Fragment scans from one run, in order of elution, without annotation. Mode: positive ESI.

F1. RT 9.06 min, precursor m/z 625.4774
226.951:5 321.145:5 327.229:32 328.229:6 341.204:100 342.204:14 343.218:79 344.222:13 345.234:9 415.975:4 421.231:29 422.231:6 455.992:5 540.001:11 558.002:6 558.482:48 559.480:14 560.482:5 622.030:91 623.030:26 623.466:14 625.480:44

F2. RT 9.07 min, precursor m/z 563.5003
161.132:4 250.251:8 251.253:4 262.250:100 263.255:21 264.267:26 280.259:15 281.264:4 282.280:5 561.490:5

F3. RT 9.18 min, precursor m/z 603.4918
302.216:2 303.219:2 307.213:2 317.210:3 319.221:16 320.247:4 321.239:28 322.238:4 323.228:2 347.220:3 349.236:4 399.318:3 421.222:4 544.275:2 546.490:13 547.475:2 573.504:3 600.467:6 601.347:2 601.477:25 601.535:5 603.494:100

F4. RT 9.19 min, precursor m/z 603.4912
192.132:1 303.236:1 307.194:2 308.218:1 317.213:2 318.210:2 319.219:13 320.227:4 321.234:27 322.241:7 323.223:2 347.215:2 349.229:3 351.249:2 394.242:1 546.479:3 584.455:2 586.483:1 600.467:4 601.383:4 601.476:23 603.490:100

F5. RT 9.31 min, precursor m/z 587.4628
185.125:9 216.924:8 264.271:15 265.283:11 302.209:9 303.159:8 304.229:12 305.208:78 306.172:8 306.213:16 331.184:14 331.226:57 332.229:15 333.239:20 335.233:17 422.225:13 568.472:8 584.426:10 584.520:10 585.420:23 585.476:21 587.469:100

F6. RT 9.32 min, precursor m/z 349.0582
109.074:7 123.078:7 137.106:12 180.128:6 209.073:7 266.271:6 332.255:7 347.341:100

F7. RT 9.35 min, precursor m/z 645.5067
165.113:5 209.116:5 249.144:7 260.227:6 306.241:6 333.216:6 333.249:8 347.216:7 349.237:28 350.247:7 351.239:26 361.236:15 363.224:8 363.255:9 389.252:5 421.224:11 578.498:5 642.490:8 642.596:8 643.486:41 643.531:28 645.501:100

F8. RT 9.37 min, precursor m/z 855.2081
223.062:10 225.041:20 285.014:9 299.063:10 300.059:23 355.066:24 356.034:7 356.067:18 357.064:12 358.998:11 359.029:12 360.036:9 361.030:14 371.098:9 372.099:11 375.081:7 421.229:11 430.085:7 431.082:7 562.515:7 853.598:7 855.216:100

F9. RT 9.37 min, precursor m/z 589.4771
142.940:12 203.044:7 264.275:10 293.234:6 305.203:23 306.199:9 307.221:27 321.262:7 331.218:13 333.233:9 334.269:7 334.315:6 335.201:6 335.253:36 453.246:7 570.483:9 571.479:7 572.483:10 586.484:11 587.464:38 587.523:32 589.472:100

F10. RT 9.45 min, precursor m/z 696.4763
135.004:6 264.269:10 265.262:5 299.180:9 421.229:16 560.502:100 561.506:39 562.504:8 693.467:5 694.493:6 694.534:4 694.601:5

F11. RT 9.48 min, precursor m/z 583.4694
143.170:3 144.936:3 146.989:5 164.915:6 166.914:4 301.209:17 302.213:8 303.226:6 304.267:3 305.200:3 305.251:10 321.140:5 421.180:3 421.229:15 422.205:3 422.237:4 534.524:3 568.520:4 580.515:3 581.414:3 581.470:10 583.469:100

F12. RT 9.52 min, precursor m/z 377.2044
141.087:12 146.978:38 151.111:4 177.034:4 191.127:4 203.041:9 221.000:5 221.053:37 277.113:73 278.121:7 291.281:4 302.252:4 321.145:31 347.289:5 374.372:5 375.303:6 375.376:33 377.203:100

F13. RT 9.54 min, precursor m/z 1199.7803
219.174:4 415.244:3 430.867:3 563.237:5 564.240:3 565.203:4 619.307:4 638.276:3 675.337:6 677.360:4 730.285:3 731.215:3 731.412:4 732.418:3 786.366:5 842.416:3 844.552:3 871.499:3 1195.841:3 1197.724:6 1197.786:4 1199.774:100

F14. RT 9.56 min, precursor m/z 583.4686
109.091:17 164.919:41 203.035:11 246.226:18 264.238:11 264.268:12 282.284:11 300.228:38 301.216:15 302.241:22 303.236:39 304.211:21 304.231:33 321.139:22 421.239:43 422.188:16 422.239:28 567.506:15 581.376:14 581.426:12 581.493:12 583.475:100

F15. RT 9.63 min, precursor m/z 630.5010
327.229:16 328.239:5 349.207:38 349.279:4 350.212:9 560.500:11 562.401:8 562.515:100 563.432:6 563.519:43 564.481:4 564.525:7 574.510:12 627.489:9 628.484:7 628.536:9 630.507:9

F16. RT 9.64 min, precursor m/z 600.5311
107.080:3 158.965:4 181.113:6 186.149:4 203.127:6 273.265:3 285.176:4 307.236:4 319.180:5 319.219:21 319.258:5 320.211:4 321.233:8 325.224:5 333.239:5 364.355:3 399.179:3 419.314:3 421.235:9 597.486:5 598.527:10 600.533:100

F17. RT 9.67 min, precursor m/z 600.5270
134.999:9 146.982:4 181.121:4 200.122:5 200.961:7 237.205:4 259.976:5 260.944:8 264.269:4 319.196:7 319.225:15 319.318:4 320.269:4 321.128:5 327.227:5 333.241:10 362.258:15 379.245:4 421.225:15 422.222:4 431.279:6 600.529:100

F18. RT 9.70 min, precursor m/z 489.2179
146.981:38 148.999:4 158.966:7 164.993:5 177.005:4 203.038:8 216.921:9 220.102:6 221.052:28 226.950:4 264.174:6 321.141:64 322.142:9 323.153:4 421.174:15 421.227:100 422.236:23 486.464:5 487.247:6 487.314:5 487.414:8

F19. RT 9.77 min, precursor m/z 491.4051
120.964:4 146.980:17 158.969:5 201.077:3 203.043:5 216.918:3 218.921:3 221.051:17 222.053:3 226.950:6 321.086:5 321.146:29 322.145:8 421.228:53 422.228:11 488.462:4 489.397:3 489.440:4 489.517:3 491.406:100

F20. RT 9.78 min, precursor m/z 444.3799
98.985:3 128.955:3 143.013:3 150.096:3 174.039:3 176.061:3 178.085:14 179.090:4 199.078:5 225.092:3 262.176:3 277.124:5 299.151:3 300.159:3 343.341:3 377.216:3 378.197:3 442.331:4 442.368:3 442.428:6 444.382:100

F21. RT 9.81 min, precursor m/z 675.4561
278.179:5 325.210:88 326.215:20 327.226:76 328.223:15 329.238:6 421.233:5 607.317:5 607.466:100 608.472:45 609.480:12 673.540:7

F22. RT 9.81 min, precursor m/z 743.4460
321.144:7 325.208:79 326.214:17 327.224:68 328.232:13 421.229:17 607.467:100 608.473:37 609.473:7 617.513:6

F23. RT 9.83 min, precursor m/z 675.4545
200.952:4 278.182:5 325.119:5 325.210:91 326.215:22 327.157:5 327.226:100 328.227:15 421.231:8 607.323:5 607.467:93 608.470:35 609.438:7 609.480:7 617.508:7 672.595:5 673.450:4 673.539:19

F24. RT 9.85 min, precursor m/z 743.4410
321.144:4 325.208:69 326.205:10 327.223:52 328.224:13 421.234:16 460.273:7 607.464:100 608.471:37 609.459:10 685.439:13 687.429:4 741.582:8

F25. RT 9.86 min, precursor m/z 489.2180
121.005:4 146.979:28 187.147:4 203.046:19 221.054:32 226.952:5 255.102:5 321.138:37 322.154:13 421.060:5 421.150:6 421.227:100 422.238:15 423.233:6 431.270:8 453.236:5 487.418:5

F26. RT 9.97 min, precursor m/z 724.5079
588.531:33 589.534:16 685.432:100 686.438:34 687.435:6

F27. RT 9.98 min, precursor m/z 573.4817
173.078:5 256.212:4 291.199:6 292.274:5 293.288:7 294.269:7 305.233:10 306.244:5 310.310:4 311.298:6 341.228:4 421.218:10 422.229:5 437.265:15 438.264:5 505.262:5 557.539:12 570.440:4 570.508:4 571.471:4 571.521:8 573.485:100

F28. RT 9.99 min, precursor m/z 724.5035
588.436:4 588.531:39 589.531:14 685.430:100 686.437:34 687.438:6

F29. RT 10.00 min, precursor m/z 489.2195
146.982:18 158.959:8 203.040:17 219.930:5 221.055:18 226.946:6 321.068:4 321.138:43 322.144:13 421.122:9 421.233:100 422.230:19 423.226:9

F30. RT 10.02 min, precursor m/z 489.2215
146.979:20 158.963:6 203.046:10 216.924:5 221.054:15 226.949:4 321.137:62 322.148:10 421.230:100 422.202:10 422.230:16 486.506:6 487.322:4 487.373:5 487.453:5

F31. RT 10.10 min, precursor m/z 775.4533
146.979:4 216.922:4 221.051:4 226.950:4 321.140:20 322.136:5 377.200:33 378.203:13 421.148:6 421.231:100 422.237:21 573.245:5

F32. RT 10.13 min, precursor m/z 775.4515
184.072:10 203.035:6 226.949:4 321.143:10 377.204:36 378.205:5 419.244:5 421.098:4 421.232:100 422.236:20 640.551:4

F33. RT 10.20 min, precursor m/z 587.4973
192.102:2 254.287:2 301.210:5 302.214:5 305.190:4 305.243:17 306.238:4 307.312:2 308.296:2 322.229:2 327.226:11 328.222:5 421.221:2 422.232:2 453.253:6 521.248:2 549.403:2 584.468:4 584.553:2 585.499:4 585.576:2 587.498:100

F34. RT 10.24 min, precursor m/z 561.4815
124.086:2 135.115:3 149.133:4 170.143:2 175.148:2 247.246:4 255.281:2 261.113:2 265.251:4 279.212:3 279.235:7 280.238:2 298.305:2 305.245:11 307.245:2 339.297:2 465.338:2 518.529:2 559.458:3 559.510:5 559.585:6 561.482:100

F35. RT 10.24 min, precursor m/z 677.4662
327.224:100 328.226:13 609.477:51 610.479:20 611.495:4

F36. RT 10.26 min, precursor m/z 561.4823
109.104:4 135.111:5 158.970:5 163.148:3 165.119:3 176.145:3 195.170:5 249.163:3 250.245:6 252.278:4 264.273:4 265.242:9 277.107:3 279.212:4 305.234:6 305.255:8 306.248:3 546.524:7 559.348:5 559.406:4 559.519:8 561.480:100

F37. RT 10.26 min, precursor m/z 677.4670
327.223:100 328.228:21 609.479:43 610.486:19 611.488:5

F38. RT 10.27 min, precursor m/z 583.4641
109.100:6 163.144:6 247.240:6 264.269:11 265.252:13 278.275:9 301.209:53 302.209:11 305.239:21 327.168:7 327.224:100 328.228:18 421.198:5 421.232:12 583.464:27

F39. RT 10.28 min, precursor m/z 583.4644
121.101:5 135.115:5 149.130:6 191.179:5 247.238:9 264.267:16 265.243:17 266.241:5 301.210:78 302.214:8 305.246:14 321.143:9 327.224:100 328.230:28 421.235:13 583.462:22

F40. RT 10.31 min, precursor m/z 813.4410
146.983:8 184.072:10 199.075:7 299.165:4 327.224:41 328.229:12 399.236:6 421.237:13 609.374:6 609.481:100 610.485:37 611.469:8 745.447:5

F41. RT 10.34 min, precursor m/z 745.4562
321.141:8 327.223:100 328.186:5 328.228:16 421.232:30 609.478:71 610.485:30 611.492:8

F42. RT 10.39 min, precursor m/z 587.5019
135.000:6 184.982:5 304.200:7 304.259:95 305.260:31 306.242:5 328.223:9 421.226:5 422.232:4 453.257:11 471.280:5 521.258:5 585.430:5 585.493:6 587.505:100

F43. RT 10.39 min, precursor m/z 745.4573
134.998:7 146.980:5 270.981:4 321.139:15 327.224:100 328.167:4 328.224:20 421.228:69 422.223:13 609.482:87 610.482:34 611.487:5 617.502:6 743.532:5

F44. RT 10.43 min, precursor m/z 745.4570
134.999:10 146.974:5 158.966:5 177.016:6 200.954:11 221.058:4 226.953:8 270.975:11 321.140:27 327.224:90 328.230:11 329.234:8 421.228:100 422.233:15 609.369:6 609.481:78 610.363:5 610.489:28 611.495:11 674.579:4 742.675:6 743.605:4

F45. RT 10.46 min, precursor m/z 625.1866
135.002:7 158.961:21 216.922:20 218.916:11 221.053:17 225.108:7 226.952:15 229.141:11 321.126:25 393.974:8 421.227:100 422.228:12 477.996:8 518.577:8 540.007:11 590.490:7 608.529:12 621.955:21 622.026:62 623.020:31 623.288:7 623.573:7

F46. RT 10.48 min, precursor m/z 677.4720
134.999:20 200.946:14 270.976:11 278.189:13 308.232:6 312.280:7 321.141:12 325.211:18 327.227:100 328.216:16 329.236:11 414.330:9 421.227:25 495.301:6 609.365:8 609.479:42 610.478:38 611.491:6 612.494:6 674.502:7 674.575:34 675.600:37

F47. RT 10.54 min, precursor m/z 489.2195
146.980:18 149.017:5 158.964:6 203.040:12 216.920:6 221.052:10 226.947:5 321.139:47 322.134:8 421.230:100 422.232:24 486.500:30 487.502:13

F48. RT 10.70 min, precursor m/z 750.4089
421.232:15 616.563:14 617.568:5 709.381:100 710.381:50 711.255:4 711.381:52 712.378:17

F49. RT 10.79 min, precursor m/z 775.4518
146.980:5 184.075:5 203.043:5 321.141:23 322.148:4 377.127:5 377.203:40 377.259:5 378.208:11 421.229:100 422.230:30 423.241:5 642.581:28 643.580:9

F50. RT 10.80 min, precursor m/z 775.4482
221.052:6 321.142:21 322.136:5 377.207:33 378.207:8 421.109:4 421.144:6 421.230:100 422.231:15 423.238:6 642.577:16 643.583:5 773.641:5

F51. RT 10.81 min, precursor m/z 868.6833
128.150:4 158.964:12 161.016:5 216.911:5 226.952:28 265.174:4 321.243:4 327.209:4 341.188:5 362.930:4 415.278:10 421.195:5 421.231:6 452.220:6 799.628:5 868.693:100

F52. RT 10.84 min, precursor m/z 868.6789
158.960:14 207.072:6 216.934:6 220.187:5 226.948:13 343.215:5 421.207:7 437.229:9 668.602:5 734.622:7 868.676:100

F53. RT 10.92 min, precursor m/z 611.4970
134.017:4 200.952:4 270.975:5 283.241:5 327.155:10 327.224:100 328.229:27 329.160:6 329.243:75 330.248:13 421.229:16 608.548:5 609.331:7 609.522:4 611.491:25

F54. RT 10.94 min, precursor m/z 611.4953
134.993:5 215.129:5 250.256:4 270.977:7 283.259:6 327.225:100 328.230:27 329.240:67 330.250:19 421.223:11 422.224:7 611.492:35

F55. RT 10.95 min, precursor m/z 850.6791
95.089:3 134.014:3 194.034:3 226.948:7 312.991:2 329.194:2 355.054:3 421.240:6 450.231:3 452.234:3 484.318:3 578.327:2 723.526:3 782.528:4 782.616:3 848.521:3 850.677:100

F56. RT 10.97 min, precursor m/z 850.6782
200.954:3 226.862:2 226.931:3 226.960:2 233.060:2 244.974:2 307.220:2 309.293:2 321.143:2 421.227:5 422.230:4 449.287:2 451.228:4 453.261:3 575.484:3 712.556:2 718.659:3 782.581:3 848.727:2 850.670:100

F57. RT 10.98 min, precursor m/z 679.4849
96.089:5 134.998:7 270.976:16 278.187:14 327.089:5 327.224:92 328.236:32 329.169:9 329.238:70 330.232:12 330.253:11 421.233:16 422.245:6 544.269:8 611.358:7 611.424:13 611.503:100 612.509:30 613.506:12 676.619:6 677.379:6 677.607:6

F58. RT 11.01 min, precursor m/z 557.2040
146.950:4 146.977:33 148.934:5 149.020:9 160.111:5 203.024:7 203.045:13 207.102:5 221.055:8 223.062:5 226.936:6 321.142:34 322.119:6 322.155:5 421.170:11 421.228:100 422.202:7 422.240:27 423.241:6 554.411:6 554.566:24 555.564:9

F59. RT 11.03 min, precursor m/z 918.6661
176.068:6 199.073:6 216.922:9 218.922:7 226.912:6 226.949:28 374.231:5 377.203:5 418.370:5 421.243:7 718.582:5 850.515:7 850.679:100 851.453:5 851.585:13 851.686:54 852.573:5 852.691:35 872.577:5

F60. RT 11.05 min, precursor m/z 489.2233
134.999:6 146.982:35 149.016:4 203.043:12 218.076:4 221.055:18 321.142:68 322.142:5 421.100:5 421.233:100 422.214:10 422.238:12 423.231:4 487.274:4 487.325:4

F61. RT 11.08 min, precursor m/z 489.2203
141.091:5 146.980:31 203.043:11 221.050:20 321.144:44 322.142:7 421.232:100 422.234:24

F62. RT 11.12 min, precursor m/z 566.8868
146.982:7 158.963:45 162.045:8 169.127:9 226.949:100 227.957:9 264.274:7 282.317:7 284.293:10 294.933:9 299.160:8 312.298:9 321.119:7 362.931:8 421.229:28 422.228:8 453.260:14 454.213:6 454.256:12 521.171:8 521.233:12 522.235:12

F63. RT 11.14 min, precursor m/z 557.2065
135.003:7 146.980:25 158.959:7 203.042:14 221.050:14 321.141:49 322.148:7 421.232:100 422.243:29 423.200:4 423.249:4 554.487:5 554.566:7 555.384:4 555.544:4 555.580:6

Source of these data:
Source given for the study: animalia
Acquired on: maXis
Preparation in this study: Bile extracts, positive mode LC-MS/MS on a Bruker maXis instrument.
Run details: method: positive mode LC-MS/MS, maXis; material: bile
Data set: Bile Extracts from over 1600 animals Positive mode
